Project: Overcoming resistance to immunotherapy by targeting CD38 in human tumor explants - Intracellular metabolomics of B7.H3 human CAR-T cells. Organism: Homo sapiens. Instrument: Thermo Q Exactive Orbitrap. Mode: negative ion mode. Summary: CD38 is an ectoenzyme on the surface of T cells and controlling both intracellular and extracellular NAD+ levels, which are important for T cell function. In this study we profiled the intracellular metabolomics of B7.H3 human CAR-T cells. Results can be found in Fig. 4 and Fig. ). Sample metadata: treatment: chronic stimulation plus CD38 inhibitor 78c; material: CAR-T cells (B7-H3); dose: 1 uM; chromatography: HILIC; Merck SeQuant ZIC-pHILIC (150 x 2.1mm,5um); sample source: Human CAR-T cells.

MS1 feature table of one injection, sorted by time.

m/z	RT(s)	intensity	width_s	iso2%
405.067	481	1.9e5	20	-
153.067	482	1.3e6	10	-
255.062	482	1.1e6	13	-
363.020	482	1.0e6	16	-
183.077	482	9.4e5	19	-
123.056	482	8.1e5	12	-
371.986	482	5.4e5	24	-
336.898	482	2.8e5	46	-
305.000	482	2.8e5	27	-
164.056	483	3.7e5	16	-
379.068	483	1.9e5	28	-
151.996	484	9.1e5	30	-
487.002	484	4.0e5	23	-
126.999	484	3.4e5	10	-
273.024	484	3.2e5	23	-
170.987	484	2.5e5	14	-
242.961	484	2.1e5	76	-
403.555	484	2.1e5	12	-
133.014	486	1.4e6	7	-
389.073	486	4.9e5	19	-
417.010	486	2.3e5	21	-
191.989	486	1.8e5	29	-
319.078	487	5.0e5	29	-
319.067	487	4.3e5	19	-
320.062	487	4.0e5	14	-
273.061	487	2.5e5	29	-
331.047	488	1.2e6	26	-
243.050	488	8.6e5	19	-
93.034	488	3.0e5	78	-
243.061	488	3.0e5	15	-
386.034	488	3.0e5	9	-
204.998	488	2.0e5	14	-
415.051	488	1.9e5	13	-
201.040	489	9.7e5	23	-
351.073	489	8.2e5	8	-
84.009	489	4.6e5	68	-
361.057	489	3.7e5	12	-
375.056	489	2.8e5	13	-
330.051	489	2.4e5	8	-
230.066	489	2.2e5	57	-
250.986	489	1.9e5	10	-
407.083	489	1.8e5	13	-
336.074	490	8.3e5	9	-
313.019	490	7.8e5	21	-
88.004	490	7.0e5	22	-
218.030	490	5.8e5	39	-
232.924	490	5.7e5	70	-
165.019	490	3.6e5	86	-
518.940	490	2.5e5	10	-
335.076	490	2.4e5	12	-
290.087	490	2.1e5	13	-
204.014	490	1.9e5	15	-
350.078	490	1.8e5	6	-
154.998	491	1.3e6	42	-
362.053	491	1.1e6	12	-
440.963	491	6.3e5	12	-
343.979	491	4.3e5	12	-
361.989	491	4.0e5	13	-
380.064	491	3.4e5	9	-
336.989	491	2.5e5	12	-
353.035	491	2.0e5	10	-
439.967	491	1.9e5	8	-
94.984	491	1.7e5	26	-
362.986	493	1.5e6	13	7
116.983	493	6.6e5	36	-
170.052	493	5.5e5	9	-
376.049	493	4.6e5	10	-
175.013	493	2.6e5	15	-
433.079	493	2.4e5	10	-
173.081	493	1.8e5	9	-
422.953	494	2.9e5	13	-
164.038	494	2.1e5	9	-
355.051	495	1.3e6	12	-
373.069	495	9.9e5	8	-
381.048	495	6.5e5	12	-
362.041	495	6.1e5	13	-
477.068	495	5.3e5	13	-
359.023	495	5.2e5	9	-
413.019	495	2.5e5	8	-
100.988	495	2.4e5	28	-
380.051	495	1.7e5	12	-
344.030	496	6.6e5	10	-
372.072	496	3.1e5	6	-
333.027	496	2.8e5	9	-
378.048	496	2.5e5	14	-
321.027	496	2.5e5	12	-
365.083	497	8.9e5	7	-
290.056	497	4.4e5	18	-
294.082	497	3.6e5	14	-
353.089	498	2.8e5	8	-
431.030	498	2.7e5	14	-
275.021	498	2.4e5	10	-
95.980	500	1.4e6	80	-
128.983	500	1.2e6	25	-
353.052	500	6.9e5	12	-
332.042	500	5.8e5	10	-
247.062	500	4.6e5	18	-
346.991	500	3.4e5	6	-
83.762	500	2.3e5	9	-
231.031	500	2.3e5	7	-
127.975	500	1.9e5	9	-
293.068	501	1.0e6	14	-
125.900	501	3.7e5	6	-
347.041	501	2.7e5	16	-
345.074	501	2.3e5	6	-
135.023	502	1.3e6	8	-
185.056	502	3.5e5	10	-
157.011	503	1.2e6	7	-
181.071	503	1.1e6	10	-
535.051	503	5.4e5	9	-
537.066	503	3.7e5	7	-
479.063	503	3.7e5	6	-
325.057	503	3.4e5	15	-
507.057	503	3.3e5	9	-
365.012	503	2.9e5	14	-
117.019	504	1.0e6	8	-
369.013	504	8.1e5	14	-
371.028	504	5.3e5	9	-
80.965	504	2.9e5	80	-
127.020	504	2.4e5	13	-
141.017	504	2.1e5	12	-
85.009	504	1.9e5	9	-
313.022	505	1.4e6	9	-
343.033	505	6.6e5	7	-
268.017	505	4.6e5	16	-
418.995	505	4.2e5	9	-
338.050	505	3.7e5	17	-
162.969	505	3.1e5	15	-
164.983	505	2.1e5	15	-
293.048	506	1.2e6	9	-
96.977	506	9.6e5	85	-
178.815	506	2.9e5	9	-
385.024	506	2.8e5	9	-
283.263	506	2.0e5	15	-
134.865	508	1.6e6	9	-
212.056	508	1.4e6	12	-
271.066	508	1.1e6	8	-
163.017	508	1.0e6	18	-
307.029	508	1.0e6	15	-
163.033	508	8.9e5	9	-
220.983	508	6.2e5	13	-
382.029	508	3.4e5	9	-
276.040	508	3.4e5	7	-
135.047	508	3.3e5	8	-
135.015	508	2.7e5	9	-
240.002	508	2.6e5	10	-
217.048	508	2.3e5	7	-
195.810	509	1.5e6	9	-
238.007	509	1.2e6	13	-
192.988	509	1.0e6	9	-
199.804	509	9.8e5	8	-
316.980	509	9.3e5	13	-
161.026	509	7.6e5	12	-
334.991	509	6.2e5	10	-
163.112	509	3.8e5	83	-
194.985	509	3.7e5	6	-
304.047	509	3.6e5	12	-
403.035	509	3.3e5	8	-
201.801	509	3.0e5	5	-
262.061	510	1.2e6	15	-
383.026	510	7.1e5	8	-
254.078	510	7.1e5	10	-
326.062	510	6.3e5	7	-
247.026	510	5.6e5	10	-
249.041	510	4.9e5	13	-
291.071	510	3.9e5	15	-
74.962	510	3.0e5	12	-
243.050	510	2.7e5	26	-
76.763	510	2.3e5	13	-
78.919	510	1.8e5	8	-
386.089	511	1.0e6	7	-
277.037	511	9.6e5	10	-
414.084	511	9.4e5	7	-
259.045	511	8.5e5	31	-
363.073	511	7.8e5	8	-
411.020	511	6.1e5	7	-
298.020	511	4.2e5	7	-
376.049	511	3.5e5	6	-
198.040	511	3.1e5	8	-
226.938	511	3.0e5	6	-
189.040	512	1.3e6	10	-
305.032	512	1.2e6	8	-
134.894	512	1.2e6	13	-
391.068	512	7.1e5	9	-
322.046	512	4.7e5	13	-
213.051	512	4.1e5	10	-
350.053	512	3.9e5	6	-
315.056	512	3.5e5	6	-
344.975	513	1.1e6	17	-
343.051	513	7.8e5	10	-
319.047	513	5.6e5	8	-
215.067	513	4.5e5	16	-
156.030	513	4.0e5	9	-
323.024	513	2.9e5	13	-
229.034	513	2.8e5	9	-
325.040	513	2.4e5	8	-
290.068	515	9.8e5	9	-
316.035	515	6.8e5	10	-
145.000	515	6.7e5	7	-
175.024	515	6.2e5	5	-
288.040	515	5.4e5	5	-
354.067	515	4.9e5	14	-
126.019	515	3.1e5	10	-
380.064	515	1.9e5	7	-
323.042	516	1.5e6	10	-
333.062	516	1.1e6	12	-
350.041	516	4.9e5	25	-
326.965	517	8.4e5	13	-
112.988	517	7.7e5	9	-
333.026	517	7.4e5	12	-
189.021	517	7.2e5	31	-
200.019	517	6.8e5	14	-
158.993	517	5.8e5	12	-
403.060	517	4.0e5	12	-
138.019	517	3.3e5	29	-
248.053	517	3.2e5	16	-
343.979	517	2.8e5	16	-
320.062	518	1.1e6	15	-
344.043	518	9.2e5	8	-
178.975	518	9.1e5	13	-
214.012	518	8.2e5	15	-
318.063	518	7.9e5	13	-
83.014	518	4.9e5	17	-
364.068	518	4.9e5	8	-
198.021	518	4.8e5	10	-
262.056	518	4.5e5	15	-
83.025	518	3.9e5	14	-
110.899	518	3.5e5	14	-
323.078	518	3.5e5	20	-
344.031	518	3.4e5	10	-
201.965	518	3.3e5	7	-
113.024	518	3.3e5	12	-
322.077	518	2.7e5	9	-
241.035	518	2.6e5	28	-
261.072	519	8.3e5	10	-
371.046	519	5.4e5	17	-
257.030	519	4.9e5	22	-
152.883	519	4.8e5	14	-
72.993	519	4.2e5	43	-
129.056	519	3.0e5	7	-
381.078	520	1.6e6	9	-
389.052	520	1.5e6	12	-
279.071	520	1.1e6	16	-
389.064	520	8.7e5	7	-
382.062	520	7.8e5	9	-
72.943	520	7.3e5	10	-
378.048	520	5.6e5	16	-
183.006	520	5.0e5	10	-
124.988	520	5.0e5	33	-
378.036	520	4.2e5	12	-
130.957	520	4.2e5	17	-
270.797	520	4.1e5	9	-
97.973	520	4.0e5	14	-
91.739	520	2.4e5	15	-
390.036	521	1.3e6	10	-
293.012	521	1.2e6	10	-
216.031	521	1.1e6	10	-
84.009	521	1.0e6	21	-
266.001	521	6.8e5	20	-
317.062	521	6.1e5	14	-
249.991	521	5.2e5	15	-
209.030	521	5.1e5	22	-
346.058	521	4.9e5	12	-
319.078	521	4.8e5	5	-
361.021	521	4.6e5	13	-
227.067	521	4.5e5	17	-
230.066	521	4.3e5	24	-
330.051	521	3.5e5	15	-
112.999	521	3.1e5	17	-
360.037	521	2.9e5	15	-
486.036	521	2.8e5	6	-
390.981	523	1.4e6	11	-
251.003	523	1.2e6	8	-
128.035	523	1.0e6	28	-
371.986	523	9.8e5	8	-
130.014	523	8.5e5	10	-
228.009	523	8.5e5	12	-
172.025	523	7.6e5	10	-
210.982	523	6.3e5	18	-
288.908	523	6.0e5	12	-
162.040	523	5.8e5	15	-
378.072	523	5.5e5	9	-
131.034	523	4.7e5	10	-
234.930	523	4.5e5	10	-
268.800	523	4.2e5	8	-
361.007	523	4.1e5	7	-
285.955	523	4.1e5	8	-
388.068	523	3.7e5	8	-
379.087	523	3.0e5	7	-
371.975	523	2.1e5	7	-
247.994	524	1.5e6	13	-
312.908	524	1.5e6	8	43
252.941	524	1.1e6	8	-
197.957	524	9.8e5	12	-
232.924	524	9.7e5	7	-
161.842	524	9.6e5	9	-
319.006	524	9.1e5	8	-
372.970	524	8.3e5	9	-
217.082	524	7.6e5	7	-
283.029	524	7.5e5	8	-
290.087	524	6.7e5	8	-
191.032	524	6.5e5	10	-
209.934	524	6.3e5	7	-
254.938	524	6.2e5	9	-
201.046	524	5.6e5	9	-
116.035	524	5.5e5	16	-
276.072	524	5.0e5	12	-
378.084	524	4.6e5	12	-
283.958	524	4.6e5	10	-
216.051	524	4.5e5	23	-
267.045	524	4.2e5	9	-
257.924	524	4.2e5	8	-
108.902	524	3.9e5	14	-
150.886	524	3.9e5	17	-
74.940	524	3.7e5	12	-
406.043	524	3.6e5	8	-
318.009	524	3.3e5	6	-
336.898	524	3.3e5	7	-
73.029	524	3.2e5	21	-
311.911	524	3.1e5	8	-
203.039	524	2.4e5	7	-
214.035	524	2.1e5	11	-
201.017	525	1.4e6	7	-
206.030	525	1.3e6	8	-
159.845	525	1.2e6	9	-
258.920	525	1.1e6	12	-
273.072	525	8.8e5	8	-
159.029	525	8.6e5	18	-
244.022	525	7.9e5	6	-
246.056	525	7.2e5	20	-
264.982	525	6.6e5	13	-
234.061	525	6.6e5	7	-
237.061	525	5.9e5	8	-
329.922	525	5.7e5	12	-
293.996	525	5.4e5	10	-
74.024	525	5.1e5	7	-
275.088	525	4.5e5	12	-
114.019	525	4.3e5	10	-
86.024	525	3.8e5	13	-
389.984	525	3.7e5	10	-
282.993	525	3.7e5	14	-
130.889	525	3.6e5	8	-
313.032	525	3.5e5	6	-
98.974	525	3.3e5	9	-
169.098	525	3.2e5	6	-
148.033	525	2.6e5	8	-
377.072	525	2.5e5	11	-
246.062	525	2.3e5	14	-
278.014	525	2.2e5	5	-
140.035	525	2.1e5	7	-
302.051	525	1.7e5	10	-
291.071	526	1.4e6	9	-
208.985	526	1.4e6	14	-
275.040	526	1.1e6	16	-
201.040	526	9.7e5	11	-
308.098	526	9.6e5	8	-
247.045	526	8.5e5	10	-
201.051	526	7.5e5	13	-
276.931	526	6.2e5	9	-
243.062	526	5.2e5	8	-
203.014	526	3.9e5	9	-
248.077	526	3.8e5	17	-
350.077	526	3.7e5	9	-
329.152	526	3.2e5	8	-
137.024	526	3.1e5	37	-
130.998	526	2.9e5	14	-
244.045	526	2.4e5	9	-
211.024	526	2.3e5	7	-
350.040	526	2.0e5	20	-
351.073	527	1.4e6	7	-
331.047	527	1.2e6	18	-
175.024	527	7.3e5	14	-
82.954	527	5.6e5	11	-
141.019	527	4.0e5	25	-
323.024	527	3.9e5	9	-
198.040	527	3.1e5	14	-
153.019	527	2.8e5	10	-
228.051	527	2.8e5	10	-
419.063	527	2.1e5	8	-
170.833	528	1.3e6	9	-
241.046	528	9.4e5	11	-
168.836	528	9.3e5	5	-
363.084	528	7.2e5	9	-
172.830	528	6.0e5	8	-
164.836	528	5.8e5	9	-
184.985	528	5.7e5	10	-
335.089	528	4.4e5	9	-
350.030	528	3.4e5	8	-
168.030	528	3.1e5	9	-
173.045	528	3.0e5	6	-
229.035	528	3.0e5	13	-
409.024	528	2.9e5	10	-
189.004	528	2.8e5	10	-
391.068	528	2.7e5	23	-
367.069	528	2.3e5	22	-
307.095	528	2.3e5	6	-
407.063	528	2.0e5	7	-
349.058	528	1.8e5	7	-
199.804	529	1.3e6	9	-
305.051	529	1.1e6	16	-
